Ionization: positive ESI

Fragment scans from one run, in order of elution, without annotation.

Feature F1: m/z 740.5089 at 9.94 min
mz=115.0763 int=17, mz=175.1254 int=18, mz=233.1711 int=11
mz=244.1676 int=10, mz=305.1961 int=10, mz=311.2116 int=14
mz=315.7304 int=11, mz=467.2953 int=14, mz=612.4192 int=10
mz=621.4130 int=11, mz=669.4409 int=9, mz=679.4221 int=10
mz=686.8022 int=26, mz=687.1434 int=23, mz=687.4669 int=34
mz=716.3019 int=12, mz=720.8251 int=49, mz=721.1664 int=50
mz=721.4960 int=20, mz=736.1689 int=11, mz=736.5013 int=100
mz=736.7178 int=25, mz=736.8319 int=62, mz=736.9955 int=10
mz=737.1748 int=32, mz=737.5025 int=54, mz=738.1678 int=12
mz=738.4862 int=16, mz=738.5444 int=16, mz=738.7461 int=20
mz=738.8488 int=11, mz=740.5087 int=91

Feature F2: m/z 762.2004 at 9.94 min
mz=99.0811 int=15, mz=101.0992 int=17, mz=103.0775 int=12
mz=175.1356 int=15, mz=233.1779 int=28, mz=247.8285 int=23
mz=339.8970 int=15, mz=361.2549 int=12, mz=375.2427 int=12
mz=409.2719 int=15, mz=424.2729 int=12, mz=437.2762 int=19
mz=438.2903 int=12, mz=467.8096 int=17, mz=489.3287 int=14
mz=504.8310 int=14, mz=561.8548 int=12, mz=562.3713 int=12
mz=621.4097 int=13, mz=656.9472 int=16, mz=706.1509 int=100
mz=706.4846 int=86, mz=706.8121 int=40, mz=707.1526 int=23
mz=707.4877 int=30, mz=737.5004 int=12, mz=759.4836 int=18
mz=759.5231 int=25, mz=759.7488 int=13, mz=759.8383 int=12
mz=760.1913 int=18, mz=760.5212 int=43

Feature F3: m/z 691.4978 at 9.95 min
mz=81.0311 int=14, mz=99.0829 int=10, mz=108.0892 int=12
mz=117.0951 int=10, mz=137.1091 int=16, mz=166.1275 int=12
mz=175.1340 int=22, mz=176.1351 int=12, mz=186.1236 int=13
mz=195.8057 int=15, mz=215.1480 int=10, mz=229.1506 int=17
mz=243.1535 int=13, mz=244.1877 int=12, mz=253.8572 int=10
mz=273.1841 int=9, mz=279.1957 int=13, mz=364.0663 int=9
mz=409.7852 int=10, mz=431.8104 int=10, mz=441.2542 int=14
mz=487.3299 int=9, mz=505.3338 int=12, mz=528.0018 int=10
mz=563.3773 int=14, mz=687.0597 int=10, mz=687.4703 int=45
mz=687.8080 int=100, mz=688.1400 int=74, mz=688.4743 int=31
mz=688.9647 int=21, mz=688.9942 int=18, mz=689.2065 int=23
mz=689.4478 int=17, mz=689.7054 int=25, mz=689.9763 int=19

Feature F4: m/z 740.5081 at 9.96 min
mz=99.0826 int=7, mz=101.0738 int=9, mz=108.0871 int=8
mz=117.0909 int=21, mz=157.1175 int=11, mz=247.8221 int=7
mz=433.2634 int=8, mz=518.3386 int=9, mz=537.9048 int=8
mz=686.7999 int=19, mz=687.1327 int=24, mz=687.4824 int=8
mz=687.8008 int=7, mz=696.2300 int=7, mz=709.2549 int=7
mz=720.8275 int=17, mz=721.1511 int=18, mz=721.5007 int=8
mz=721.8445 int=10, mz=736.1583 int=16, mz=736.5059 int=87
mz=736.8380 int=45, mz=737.1721 int=27, mz=737.2502 int=10
mz=737.4985 int=26, mz=737.5928 int=9, mz=738.5213 int=15
mz=738.7291 int=8, mz=740.5048 int=100

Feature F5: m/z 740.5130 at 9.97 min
mz=99.0802 int=10, mz=115.0740 int=10, mz=117.0886 int=7
mz=157.1237 int=11, mz=175.1357 int=17, mz=195.1493 int=10
mz=206.1432 int=6, mz=208.1376 int=6, mz=351.7285 int=7
mz=417.2822 int=7, mz=478.3117 int=6, mz=487.3176 int=7
mz=525.3568 int=6, mz=686.8078 int=7, mz=687.7897 int=6
mz=692.6360 int=6, mz=720.8252 int=13, mz=721.4956 int=20
mz=733.0419 int=6, mz=736.1631 int=12, mz=736.5141 int=24
mz=736.8325 int=31, mz=736.9080 int=8, mz=736.9876 int=8
mz=737.1749 int=21, mz=737.5224 int=14, mz=737.8401 int=6
mz=738.5038 int=13, mz=738.7563 int=9, mz=739.0005 int=11
mz=740.5068 int=100

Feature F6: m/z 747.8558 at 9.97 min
mz=99.0831 int=41, mz=117.0934 int=34, mz=175.1323 int=100
mz=247.1721 int=35, mz=247.8302 int=53, mz=273.1958 int=50
mz=316.2141 int=42, mz=360.2522 int=34, mz=395.2562 int=34
mz=447.2932 int=64, mz=450.3235 int=33, mz=482.3171 int=38
mz=525.3478 int=43, mz=540.3527 int=42, mz=547.3643 int=37
mz=549.3795 int=33, mz=583.8998 int=34, mz=607.3814 int=42
mz=706.1418 int=41, mz=706.4775 int=43, mz=721.8331 int=54
mz=743.9958 int=46, mz=744.4980 int=78, mz=744.5999 int=33
mz=744.8250 int=70, mz=744.9836 int=39, mz=745.1705 int=58
mz=745.5064 int=63, mz=745.8281 int=58, mz=746.0046 int=37

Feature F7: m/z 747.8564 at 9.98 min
mz=81.0330 int=22, mz=99.0817 int=29, mz=101.0963 int=33
mz=147.1053 int=19, mz=175.1332 int=49, mz=185.1189 int=30
mz=243.1539 int=22, mz=267.1819 int=26, mz=296.8624 int=25
mz=301.1969 int=22, mz=305.8700 int=22, mz=335.2178 int=25
mz=380.2500 int=30, mz=441.3243 int=21, mz=460.3067 int=25
mz=518.3467 int=20, mz=540.3539 int=30, mz=554.3750 int=25
mz=706.1474 int=25, mz=720.8215 int=19, mz=721.1539 int=43
mz=721.4860 int=23, mz=744.8334 int=78, mz=745.0185 int=22
mz=745.1663 int=100, mz=745.3441 int=26, mz=745.3973 int=25
mz=745.5087 int=92, mz=745.8450 int=61, mz=746.0374 int=24
mz=746.1738 int=56

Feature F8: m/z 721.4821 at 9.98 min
mz=99.0792 int=2, mz=108.0870 int=2, mz=117.0915 int=2
mz=282.1850 int=2, mz=389.2470 int=2, mz=438.2898 int=3
mz=489.8248 int=2, mz=495.2607 int=2, mz=496.3315 int=2
mz=621.4576 int=2, mz=663.4488 int=3, mz=665.4304 int=2
mz=678.4384 int=2, mz=679.4667 int=2, mz=685.4337 int=9
mz=686.4385 int=2, mz=719.1669 int=3, mz=719.4015 int=3
mz=719.4971 int=4, mz=719.8308 int=4, mz=721.4911 int=100

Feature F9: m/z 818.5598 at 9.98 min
mz=87.0437 int=8, mz=175.1308 int=9, mz=253.1658 int=8
mz=255.1580 int=9, mz=383.2699 int=8, mz=495.8201 int=7
mz=505.3415 int=8, mz=534.3365 int=8, mz=534.8596 int=9
mz=555.3649 int=8, mz=612.4132 int=8, mz=641.4229 int=9
mz=677.4338 int=9, mz=706.5034 int=8, mz=707.4786 int=7
mz=711.9744 int=8, mz=754.8368 int=8, mz=764.5208 int=7
mz=769.8403 int=15, mz=799.5407 int=8, mz=813.8776 int=11
mz=814.2117 int=12, mz=814.5547 int=37, mz=814.8867 int=29
mz=815.0157 int=7, mz=815.2159 int=9, mz=816.5804 int=16
mz=816.8881 int=10, mz=818.5576 int=100

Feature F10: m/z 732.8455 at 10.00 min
mz=115.0785 int=30, mz=117.0916 int=39, mz=157.1196 int=18
mz=175.1355 int=18, mz=247.8284 int=25, mz=257.8369 int=18
mz=266.1876 int=17, mz=267.1768 int=19, mz=331.2161 int=22
mz=331.2445 int=21, mz=375.2401 int=21, mz=379.2526 int=17
mz=430.2690 int=16, mz=431.7755 int=17, mz=437.2883 int=16
mz=445.2847 int=26, mz=467.8109 int=17, mz=503.3204 int=20
mz=517.3263 int=18, mz=518.8458 int=25, mz=525.3611 int=18
mz=547.3702 int=17, mz=554.3637 int=17, mz=583.4050 int=19
mz=688.4380 int=27, mz=689.4556 int=15, mz=694.4355 int=17
mz=706.4714 int=78, mz=706.8190 int=30, mz=729.5038 int=34
mz=730.1525 int=100, mz=730.4939 int=88, mz=730.8157 int=69
mz=731.1639 int=33

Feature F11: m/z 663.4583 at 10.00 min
mz=196.1513 int=10, mz=201.1316 int=10, mz=215.1503 int=9
mz=216.1380 int=11, mz=243.1534 int=10, mz=244.1640 int=10
mz=273.1731 int=10, mz=275.9142 int=11, mz=293.1201 int=10
mz=305.1174 int=10, mz=327.0753 int=41, mz=383.1401 int=25
mz=384.1413 int=17, mz=407.1924 int=10, mz=439.2002 int=37
mz=463.9480 int=11, mz=479.3312 int=9, mz=495.2679 int=100
mz=505.0001 int=10, mz=505.3801 int=11, mz=551.3274 int=58
mz=607.4109 int=34, mz=608.3939 int=12, mz=608.4398 int=10
mz=660.8061 int=12, mz=661.4542 int=13, mz=661.5014 int=10
mz=661.7858 int=20

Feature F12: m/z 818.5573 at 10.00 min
mz=88.0506 int=6, mz=117.0879 int=6, mz=344.8961 int=6
mz=369.2627 int=7, mz=378.9154 int=7, mz=394.7697 int=5
mz=468.8047 int=5, mz=481.0287 int=7, mz=503.3180 int=5
mz=513.0096 int=5, mz=517.3305 int=8, mz=549.3752 int=6
mz=554.8626 int=6, mz=605.3951 int=5, mz=641.4143 int=6
mz=670.9928 int=6, mz=737.1191 int=7, mz=766.5000 int=8
mz=767.5055 int=7, mz=769.5162 int=8, mz=804.4282 int=5
mz=814.2271 int=12, mz=814.5490 int=29, mz=814.8663 int=12
mz=815.2208 int=7, mz=815.5623 int=8, mz=815.6379 int=5
mz=816.0764 int=8, mz=816.5513 int=9, mz=818.5486 int=100
